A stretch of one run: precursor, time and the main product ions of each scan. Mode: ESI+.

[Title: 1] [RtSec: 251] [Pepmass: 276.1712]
274.182 : 100
175.064 : 80
188.071 : 26
147.069 : 18
159.070 : 17
202.087 : 12
189.078 : 11
160.073 : 10
176.066 : 10
146.064 : 9
273.208 : 6
172.083 : 5
162.052 : 5
158.061 : 4
$$$$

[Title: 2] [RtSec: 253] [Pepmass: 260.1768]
175.065 : 100
188.072 : 32
147.069 : 27
176.068 : 20
146.061 : 17
258.182 : 16
159.069 : 12
186.058 : 9
189.077 : 7
172.077 : 4
174.056 : 4
$$$$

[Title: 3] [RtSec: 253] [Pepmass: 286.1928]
159.069 : 100
198.093 : 99
184.076 : 78
158.062 : 41
172.076 : 38
183.068 : 38
162.057 : 35
188.072 : 35
175.064 : 33
185.083 : 23
199.097 : 20
160.075 : 20
240.140 : 16
173.086 : 16
$$$$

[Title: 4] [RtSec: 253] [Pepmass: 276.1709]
175.064 : 100
274.182 : 52
188.071 : 24
202.089 : 19
147.068 : 17
176.067 : 14
146.061 : 12
159.068 : 11
189.076 : 7
160.070 : 5
273.206 : 5
172.078 : 4
178.050 : 4
216.104 : 4
$$$$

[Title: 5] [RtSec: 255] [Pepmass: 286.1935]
198.093 : 100
184.076 : 78
159.069 : 68
172.076 : 35
183.068 : 30
175.064 : 24
158.061 : 21
185.082 : 21
162.056 : 21
199.096 : 20
188.071 : 18
160.074 : 13
212.109 : 13
226.126 : 13
$$$$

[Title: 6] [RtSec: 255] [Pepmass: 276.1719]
175.064 : 100
274.183 : 74
188.071 : 25
159.070 : 18
147.069 : 16
202.087 : 15
176.067 : 14
146.061 : 8
189.076 : 7
160.073 : 6
186.091 : 5
174.058 : 5
178.050 : 4
273.208 : 4
$$$$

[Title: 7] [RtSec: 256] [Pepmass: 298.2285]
172.078 : 100
159.069 : 78
160.070 : 26
173.080 : 23
158.063 : 17
196.076 : 13
212.105 : 11
296.202 : 11
210.095 : 10
183.077 : 9
186.088 : 9
162.054 : 9
230.118 : 9
193.068 : 8
$$$$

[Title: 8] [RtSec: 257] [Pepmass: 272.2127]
270.187 : 100
159.069 : 86
184.077 : 68
172.077 : 46
185.083 : 32
186.090 : 19
160.075 : 12
173.081 : 11
175.063 : 9
168.084 : 7
158.060 : 5
198.093 : 4
$$$$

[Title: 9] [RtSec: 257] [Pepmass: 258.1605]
186.057 : 100
175.064 : 66
188.071 : 17
187.061 : 14
146.059 : 14
200.072 : 10
147.070 : 10
174.055 : 8
176.070 : 6
202.086 : 5
201.078 : 5
159.069 : 4
189.078 : 4
$$$$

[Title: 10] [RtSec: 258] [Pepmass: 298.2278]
159.070 : 100
172.077 : 77
296.202 : 47
184.071 : 31
198.095 : 25
160.070 : 20
185.075 : 16
145.056 : 11
224.105 : 11
187.110 : 11
202.080 : 11
199.097 : 10
174.058 : 9
133.041 : 8
$$$$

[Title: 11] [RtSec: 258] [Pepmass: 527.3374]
270.185 : 100
272.203 : 75
271.188 : 11
381.252 : 11
357.187 : 10
260.163 : 9
273.190 : 7
485.850 : 6
268.254 : 6
210.086 : 6
255.190 : 6
438.696 : 6
258.182 : 5
279.200 : 5
$$$$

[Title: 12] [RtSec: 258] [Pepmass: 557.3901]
286.181 : 100
270.185 : 63
272.203 : 47
288.198 : 29
274.180 : 21
271.187 : 15
273.202 : 15
289.194 : 11
287.182 : 10
202.089 : 8
254.153 : 8
384.191 : 6
184.097 : 5
317.334 : 5
$$$$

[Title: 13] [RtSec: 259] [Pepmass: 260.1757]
175.064 : 100
186.056 : 63
258.151 : 52
146.061 : 27
188.071 : 25
147.068 : 16
187.061 : 12
176.067 : 12
200.076 : 9
202.085 : 7
172.073 : 6
189.083 : 5
130.064 : 4
$$$$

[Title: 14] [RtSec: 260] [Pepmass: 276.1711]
274.185 : 100
175.064 : 51
159.070 : 24
273.207 : 15
172.079 : 14
188.074 : 12
173.083 : 8
147.070 : 7
160.075 : 7
162.056 : 7
176.065 : 7
186.091 : 6
202.091 : 5
146.059 : 5
$$$$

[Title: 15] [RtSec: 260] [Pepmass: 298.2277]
172.076 : 100
159.069 : 64
198.096 : 33
184.078 : 26
160.074 : 21
162.060 : 11
296.205 : 11
212.110 : 10
158.066 : 10
175.065 : 9
183.065 : 8
132.057 : 8
188.070 : 8
217.109 : 8
$$$$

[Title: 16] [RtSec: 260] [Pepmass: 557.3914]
270.185 : 100
272.202 : 75
286.183 : 70
288.198 : 32
287.184 : 20
271.196 : 14
284.203 : 8
273.199 : 7
289.203 : 6
285.206 : 6
184.070 : 6
274.187 : 6
298.204 : 5
159.072 : 4
$$$$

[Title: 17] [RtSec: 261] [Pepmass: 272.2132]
270.188 : 100
184.078 : 75
159.070 : 68
172.078 : 51
185.084 : 36
186.091 : 16
160.074 : 14
173.084 : 11
168.082 : 9
198.093 : 3
158.061 : 3
$$$$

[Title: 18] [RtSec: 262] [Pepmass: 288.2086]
159.069 : 100
286.183 : 98
198.092 : 59
172.078 : 48
175.064 : 38
162.057 : 34
186.084 : 34
184.076 : 33
158.062 : 30
183.068 : 19
185.084 : 16
188.071 : 15
160.075 : 14
199.099 : 13
$$$$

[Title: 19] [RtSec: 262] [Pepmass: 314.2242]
188.070 : 100
172.079 : 87
159.066 : 83
175.064 : 56
160.079 : 50
298.215 : 47
312.188 : 43
174.058 : 41
176.072 : 40
296.196 : 39
184.074 : 37
256.271 : 35
197.083 : 30
198.086 : 30
$$$$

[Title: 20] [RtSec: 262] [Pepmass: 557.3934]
270.186 : 100
272.202 : 94
286.182 : 57
288.198 : 53
273.208 : 20
271.188 : 13
287.184 : 13
284.201 : 9
289.199 : 6
329.970 : 5
198.095 : 4
472.900 : 4
159.086 : 4
184.070 : 3
$$$$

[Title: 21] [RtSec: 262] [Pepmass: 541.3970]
270.185 : 100
272.203 : 91
271.193 : 25
273.207 : 22
172.082 : 4
186.086 : 3
$$$$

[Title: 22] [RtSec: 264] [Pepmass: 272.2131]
270.188 : 100
159.070 : 86
184.077 : 65
172.078 : 60
185.084 : 32
160.073 : 15
186.091 : 14
173.082 : 13
175.064 : 9
168.081 : 9
198.093 : 6
158.062 : 4
$$$$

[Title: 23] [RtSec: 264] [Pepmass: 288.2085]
286.183 : 100
159.069 : 90
198.093 : 54
184.076 : 41
172.076 : 34
162.056 : 32
186.088 : 32
158.061 : 24
175.063 : 24
183.069 : 16
188.072 : 14
160.073 : 13
199.097 : 11
176.069 : 10
$$$$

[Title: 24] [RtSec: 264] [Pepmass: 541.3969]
270.187 : 100
272.202 : 91
271.189 : 20
286.176 : 7
273.199 : 6
184.075 : 4
489.495 : 4
131.955 : 3
$$$$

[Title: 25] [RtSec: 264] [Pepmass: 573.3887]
286.181 : 100
288.196 : 88
287.189 : 24
289.200 : 16
298.213 : 9
272.199 : 3
284.199 : 3
$$$$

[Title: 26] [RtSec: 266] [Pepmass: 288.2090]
286.184 : 100
159.070 : 88
198.093 : 62
184.077 : 44
172.078 : 40
162.057 : 35
186.089 : 34
175.064 : 27
158.062 : 25
160.074 : 21
183.070 : 19
185.084 : 18
188.071 : 10
199.097 : 10
$$$$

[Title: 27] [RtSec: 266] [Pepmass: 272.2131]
270.189 : 100
159.070 : 54
184.077 : 51
172.077 : 43
185.085 : 29
186.091 : 14
173.082 : 13
160.074 : 12
175.064 : 11
198.094 : 6
168.083 : 6
158.061 : 4
188.074 : 3
$$$$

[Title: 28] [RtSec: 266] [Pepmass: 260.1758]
175.065 : 100
186.055 : 27
258.151 : 21
188.066 : 13
147.066 : 12
146.059 : 12
189.076 : 12
176.067 : 9
162.053 : 7
201.087 : 5
202.088 : 5
174.058 : 5
159.064 : 4
187.057 : 4
$$$$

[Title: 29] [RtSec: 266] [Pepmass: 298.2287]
159.069 : 100
172.076 : 90
173.084 : 24
296.204 : 23
186.093 : 20
160.074 : 19
158.057 : 11
199.098 : 11
198.092 : 10
212.107 : 8
174.058 : 8
184.077 : 7
196.075 : 7
201.111 : 7
$$$$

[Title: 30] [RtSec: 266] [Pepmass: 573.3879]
286.181 : 100
288.195 : 75
287.183 : 22
289.200 : 8
159.075 : 5
$$$$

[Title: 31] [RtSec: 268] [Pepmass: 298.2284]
172.077 : 100
159.069 : 87
173.083 : 24
296.196 : 18
160.073 : 14
198.094 : 14
186.091 : 13
197.082 : 12
158.061 : 7
199.100 : 7
212.111 : 6
184.076 : 5
210.092 : 5
175.061 : 4
$$$$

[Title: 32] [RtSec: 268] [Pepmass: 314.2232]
159.067 : 100
175.064 : 43
184.074 : 34
172.077 : 33
198.093 : 27
188.071 : 23
146.063 : 21
296.205 : 17
162.058 : 16
158.063 : 16
197.082 : 16
212.114 : 15
160.078 : 14
176.070 : 13
$$$$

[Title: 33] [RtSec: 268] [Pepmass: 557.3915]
270.186 : 100
286.182 : 70
272.201 : 55
288.201 : 24
271.191 : 13
287.188 : 11
273.206 : 7
284.199 : 6
289.203 : 4
185.086 : 3
$$$$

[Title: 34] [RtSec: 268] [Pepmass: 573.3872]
286.181 : 100
288.194 : 70
287.185 : 32
289.197 : 14
284.210 : 9
198.096 : 5
298.222 : 4
339.932 : 4
300.199 : 4
172.071 : 4
162.057 : 4
290.196 : 3
271.195 : 3
273.341 : 3
$$$$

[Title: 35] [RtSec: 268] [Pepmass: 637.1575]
260.165 : 100
536.080 : 66
289.011 : 33
276.933 : 23
294.941 : 20
537.098 : 19
333.988 : 18
146.063 : 18
319.016 : 15
538.069 : 15
245.020 : 14
369.223 : 14
261.167 : 13
293.937 : 12
$$$$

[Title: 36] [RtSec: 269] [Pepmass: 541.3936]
270.187 : 100
272.202 : 62
271.191 : 20
273.206 : 7
$$$$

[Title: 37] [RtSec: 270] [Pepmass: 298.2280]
159.068 : 100
172.077 : 76
296.206 : 31
173.083 : 14
184.077 : 14
160.075 : 13
158.060 : 12
198.091 : 12
186.093 : 11
185.087 : 8
146.060 : 8
162.057 : 6
212.113 : 6
202.089 : 5
$$$$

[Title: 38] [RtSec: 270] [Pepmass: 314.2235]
172.075 : 100
159.067 : 69
158.061 : 68
184.077 : 55
188.071 : 49
174.061 : 41
185.079 : 39
175.063 : 31
210.086 : 29
160.078 : 26
312.199 : 25
217.075 : 23
296.200 : 22
154.066 : 22
$$$$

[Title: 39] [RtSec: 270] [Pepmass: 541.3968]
270.186 : 100
272.202 : 80
271.190 : 16
273.205 : 8
$$$$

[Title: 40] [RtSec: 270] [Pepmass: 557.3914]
270.186 : 100
272.201 : 100
286.181 : 49
288.196 : 34
284.203 : 20
273.205 : 18
271.192 : 17
287.186 : 9
289.199 : 5
285.206 : 5
274.213 : 4
$$$$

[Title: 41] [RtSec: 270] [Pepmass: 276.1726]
274.201 : 100
273.207 : 81
175.064 : 35
160.072 : 31
173.082 : 14
159.070 : 13
172.079 : 10
161.077 : 9
147.073 : 9
188.073 : 6
174.080 : 6
176.067 : 5
272.199 : 4
146.062 : 4
$$$$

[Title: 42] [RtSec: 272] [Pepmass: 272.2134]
159.071 : 100
172.078 : 76
270.189 : 75
184.078 : 57
185.084 : 30
160.074 : 19
173.083 : 14
186.091 : 13
168.083 : 6
198.095 : 4
130.066 : 3
158.061 : 3
$$$$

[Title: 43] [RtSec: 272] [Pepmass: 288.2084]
159.070 : 100
175.064 : 43
172.077 : 33
162.056 : 32
186.089 : 30
286.183 : 29
160.072 : 18
188.072 : 17
158.061 : 13
176.068 : 11
147.068 : 10
198.092 : 8
173.082 : 8
270.188 : 8
$$$$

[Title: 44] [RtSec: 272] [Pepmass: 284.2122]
186.058 : 100
159.070 : 90
198.093 : 74
175.064 : 57
184.076 : 51
146.060 : 33
172.077 : 31
147.067 : 29
174.054 : 27
188.072 : 25
158.060 : 23
199.098 : 22
183.070 : 20
162.054 : 14
$$$$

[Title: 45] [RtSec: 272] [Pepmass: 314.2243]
159.068 : 100
172.078 : 54
184.077 : 45
160.073 : 27
175.063 : 25
188.072 : 19
312.199 : 18
183.075 : 16
162.059 : 15
176.070 : 15
173.081 : 15
186.082 : 15
198.091 : 14
174.055 : 14
$$$$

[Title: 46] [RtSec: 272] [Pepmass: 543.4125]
272.203 : 100
270.187 : 22
273.206 : 21
271.191 : 5
$$$$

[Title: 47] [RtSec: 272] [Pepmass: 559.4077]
272.203 : 100
288.196 : 45
270.188 : 19
273.206 : 19
289.201 : 9
271.193 : 4
$$$$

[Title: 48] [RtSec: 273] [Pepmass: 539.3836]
272.203 : 100
270.185 : 64
271.194 : 10
207.792 : 7
273.207 : 6
272.878 : 5
395.467 : 4
316.211 : 4
358.971 : 4
253.848 : 4
274.206 : 4
203.114 : 3
$$$$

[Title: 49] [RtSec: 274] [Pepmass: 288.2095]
159.070 : 100
175.065 : 40
186.091 : 39
162.057 : 34
172.077 : 31
286.183 : 17
158.063 : 15
188.072 : 15
160.072 : 14
176.070 : 9
146.061 : 8
147.069 : 7
200.106 : 6
173.082 : 6
$$$$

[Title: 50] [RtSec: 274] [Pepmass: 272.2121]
159.070 : 100
172.077 : 47
270.186 : 41
184.076 : 23
160.072 : 19
185.085 : 19
173.081 : 13
175.063 : 9
186.076 : 7
188.077 : 6
130.066 : 5
146.058 : 5
168.081 : 4
145.051 : 3
$$$$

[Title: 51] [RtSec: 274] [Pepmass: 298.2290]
172.077 : 100
159.069 : 96
296.203 : 23
173.082 : 22
160.074 : 18
184.076 : 13
186.091 : 9
158.060 : 8
198.092 : 8
185.084 : 7
199.095 : 7
210.094 : 7
183.070 : 5
212.107 : 5
$$$$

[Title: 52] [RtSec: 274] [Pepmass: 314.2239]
159.069 : 100
184.077 : 68
172.076 : 55
175.062 : 34
296.205 : 32
160.075 : 32
162.056 : 31
158.061 : 31
185.084 : 26
312.201 : 24
198.096 : 23
196.077 : 21
197.081 : 20
210.092 : 19
$$$$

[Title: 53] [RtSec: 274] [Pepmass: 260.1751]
175.064 : 100
258.149 : 31
176.071 : 18
186.057 : 17
188.074 : 17
146.061 : 13
147.068 : 10
174.059 : 8
158.061 : 6
200.077 : 6
202.084 : 6
217.106 : 5
201.103 : 5
243.059 : 5
$$$$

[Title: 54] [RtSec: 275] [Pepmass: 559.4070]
272.202 : 100
288.199 : 72
270.189 : 41
289.200 : 28
298.218 : 12
273.197 : 9
344.851 : 8
274.188 : 7
287.180 : 7
286.171 : 7
190.983 : 6
271.192 : 6
159.074 : 5
300.200 : 5
$$$$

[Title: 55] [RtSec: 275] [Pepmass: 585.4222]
298.219 : 100
288.200 : 30
300.203 : 16
299.218 : 12
296.204 : 10
289.201 : 5
297.201 : 4
272.203 : 4
290.220 : 4
172.078 : 3
208.243 : 3
$$$$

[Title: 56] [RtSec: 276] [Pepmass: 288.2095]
159.070 : 100
175.065 : 75
186.088 : 41
172.077 : 37
286.184 : 31
188.071 : 29
162.057 : 26
160.073 : 18
158.062 : 17
176.069 : 14
147.069 : 11
146.061 : 11
270.187 : 9
174.058 : 8
$$$$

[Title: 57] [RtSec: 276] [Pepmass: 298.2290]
172.077 : 100
159.069 : 93
173.083 : 24
296.202 : 19
160.072 : 15
198.092 : 10
184.077 : 10
186.092 : 9
158.061 : 7
200.107 : 5
199.098 : 5
185.085 : 5
210.092 : 4
212.109 : 4
$$$$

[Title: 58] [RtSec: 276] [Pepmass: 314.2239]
159.068 : 100
172.077 : 89
184.077 : 62
175.063 : 47
185.085 : 36
296.201 : 32
188.071 : 32
158.060 : 31
176.071 : 24
198.090 : 23
160.075 : 22
162.059 : 21
210.089 : 17
183.066 : 17
$$$$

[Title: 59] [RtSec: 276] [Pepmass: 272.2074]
270.188 : 100
159.069 : 55
172.075 : 44
184.075 : 42
185.086 : 39
186.059 : 34
175.063 : 20
160.073 : 19
173.079 : 12
188.069 : 10
200.075 : 10
146.061 : 8
202.089 : 7
189.078 : 7
$$$$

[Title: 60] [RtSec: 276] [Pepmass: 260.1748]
175.064 : 100
258.151 : 37
146.056 : 33
147.068 : 31
186.058 : 29
188.073 : 22
176.068 : 22
235.086 : 17
159.061 : 16
189.079 : 15
174.053 : 11
130.069 : 8
161.082 : 7
253.290 : 7
$$$$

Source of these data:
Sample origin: Pseudomonas aeruginosa
MS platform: microTOF LC
Preparation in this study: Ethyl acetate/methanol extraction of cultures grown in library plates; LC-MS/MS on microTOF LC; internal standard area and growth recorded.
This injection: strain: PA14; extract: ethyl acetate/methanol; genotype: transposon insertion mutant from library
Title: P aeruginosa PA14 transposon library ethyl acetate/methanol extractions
